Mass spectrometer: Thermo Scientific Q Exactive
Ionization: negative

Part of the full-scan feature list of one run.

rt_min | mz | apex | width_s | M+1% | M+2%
2.57 | 80.917 | 1.8e7 | 2 | - | -
2.57 | 106.041 | 4.2e6 | 1 | - | -
2.57 | 119.017 | 2.4e6 | 19 | - | -
2.57 | 83.025 | 2.1e6 | 1 | - | -
2.57 | 357.301 | 1.9e6 | 6 | 29 | -
2.57 | 271.228 | 9.8e5 | 5 | - | -
2.57 | 401.291 | 9.5e5 | 5 | - | -
2.58 | 417.322 | 1.4e8 | 6 | 25 | 4
2.58 | 283.264 | 2.2e7 | 6 | 19 | 2
2.58 | 439.224 | 3.6e6 | 5 | - | -
2.58 | 157.123 | 9.5e6 | 5 | 9 | -
2.58 | 403.306 | 3.5e6 | 6 | 21 | -
2.59 | 393.278 | 1.8e6 | 5 | 24 | -
2.59 | 365.117 | 1.2e6 | 5 | 17 | -
2.59 | 437.227 | 3.9e6 | 5 | 23 | -
2.59 | 410.199 | 1.7e6 | 6 | - | -
2.59 | 415.306 | 1.5e6 | 6 | 33 | -
2.59 | 487.400 | 1.5e6 | 4 | 37 | -
2.59 | 361.187 | 1.3e6 | 5 | 28 | -
2.59 | 265.074 | 1.1e6 | 33 | - | -
2.60 | 373.259 | 2.4e6 | 7 | 25 | -
2.60 | 179.038 | 1.0e6 | 41 | - | -
2.60 | 116.929 | 1.0e6 | 32 | - | -
2.60 | 411.193 | 8.6e6 | 6 | 24 | -
2.60 | 240.058 | 5.8e6 | 6 | 12 | 7
2.60 | 224.027 | 2.1e6 | 5 | 10 | 9
2.60 | 389.036 | 1.9e6 | 7 | - | -
2.60 | 192.049 | 1.5e6 | 5 | 17 | -
2.61 | 389.291 | 7.9e8 | 7 | 23 | 4
2.61 | 255.233 | 9.0e7 | 7 | 17 | 1
2.61 | 239.059 | 4.8e7 | 6 | 2 | 10
2.61 | 80.917 | 2.3e7 | 7 | - | -
2.61 | 78.919 | 1.9e7 | 7 | - | -
2.61 | 223.028 | 1.4e7 | 6 | 3 | 10
2.61 | 409.195 | 8.2e6 | 6 | - | -
2.61 | 365.246 | 6.3e6 | 7 | 26 | 34
2.61 | 202.090 | 5.6e6 | 6 | 11 | -
2.61 | 333.091 | 3.5e6 | 6 | 19 | -
2.61 | 248.997 | 2.7e6 | 6 | - | -
2.61 | 376.279 | 1.8e6 | 8 | - | -
2.61 | 73.029 | 1.5e6 | 20 | - | -
2.61 | 413.290 | 1.4e6 | 6 | 23 | -
2.61 | 329.270 | 6.1e6 | 7 | 20 | -
2.61 | 555.272 | 5.8e6 | 6 | 30 | 8
2.61 | 299.080 | 1.0e6 | 6 | 10 | -
2.61 | 268.930 | 9.9e5 | 5 | - | -
2.62 | 389.539 | 3.7e6 | 7 | 23 | -
2.62 | 389.051 | 2.4e6 | 6 | 36 | 4
2.62 | 375.275 | 1.1e7 | 8 | - | -
2.62 | 512.268 | 9.4e6 | 5 | 27 | 4
2.62 | 389.043 | 3.9e6 | 7 | 54 | -
2.62 | 106.041 | 3.8e6 | 1 | - | -
2.62 | 392.299 | 3.2e6 | 7 | - | -
2.62 | 389.532 | 3.0e6 | 6 | 22 | -
2.62 | 83.025 | 1.4e6 | 1 | - | -
2.63 | 159.030 | 3.4e6 | 6 | 7 | -
2.63 | 89.024 | 2.1e6 | 62 | - | -
2.63 | 189.004 | 1.8e6 | 5 | - | -
2.63 | 392.265 | 3.8e6 | 9 | - | -
2.64 | 431.301 | 3.0e6 | 6 | 26 | -
2.64 | 376.270 | 1.9e6 | 7 | 25 | -
2.64 | 361.259 | 9.2e6 | 6 | 24 | 5
2.65 | 498.289 | 2.4e6 | 5 | - | -
2.65 | 507.272 | 2.2e6 | 5 | 26 | -
2.65 | 743.473 | 1.8e6 | 5 | 49 | -
2.65 | 227.201 | 9.7e5 | 7 | - | -
2.65 | 449.173 | 1.2e6 | 6 | - | -
2.67 | 803.494 | 1.4e6 | 5 | 49 | 16
2.67 | 473.217 | 8.9e7 | 6 | 29 | 5
2.67 | 413.196 | 8.6e6 | 6 | 27 | -
2.67 | 155.002 | 4.5e6 | 62 | - | -
2.67 | 493.123 | 1.6e6 | 6 | 28 | 98
2.67 | 313.119 | 1.2e6 | 6 | 21 | -
2.67 | 459.202 | 9.8e5 | 6 | 18 | -
2.68 | 106.041 | 3.4e6 | 2 | - | -
2.68 | 457.186 | 2.3e6 | 6 | 28 | -
2.68 | 461.348 | 1.6e6 | 5 | 38 | -
2.68 | 476.192 | 1.2e6 | 5 | 35 | -
2.68 | 403.269 | 3.4e6 | 5 | 22 | 6
2.68 | 143.108 | 3.0e6 | 6 | - | -
2.68 | 279.123 | 2.7e6 | 6 | - | -
2.68 | 827.400 | 1.1e6 | 4 | - | -
2.69 | 349.086 | 1.1e6 | 5 | - | -
2.69 | 161.108 | 9.8e5 | 77 | 14 | -
2.69 | 433.317 | 4.6e6 | 5 | 27 | -
2.71 | 101.024 | 3.4e6 | 6 | 5 | -
2.71 | 445.199 | 1.4e6 | 5 | - | -
2.71 | 78.919 | 7.9e6 | 8 | - | -
2.71 | 445.186 | 9.8e5 | 5 | 29 | -
2.72 | 296.617 | 1.8e6 | 6 | 30 | -
2.73 | 264.636 | 2.6e6 | 5 | - | -
2.73 | 140.919 | 1.7e6 | 11 | - | -
2.74 | 94.981 | 5.4e6 | 59 | - | -
2.74 | 106.041 | 2.4e6 | 2 | - | -
2.74 | 142.917 | 1.7e6 | 14 | - | -
2.74 | 129.092 | 1.4e6 | 6 | 9 | -
2.75 | 165.041 | 1.6e6 | 5 | - | -
2.75 | 216.981 | 4.0e6 | 5 | 8 | 5
2.75 | 225.062 | 1.3e6 | 5 | - | -
2.77 | 491.358 | 1.0e6 | 6 | 30 | 7
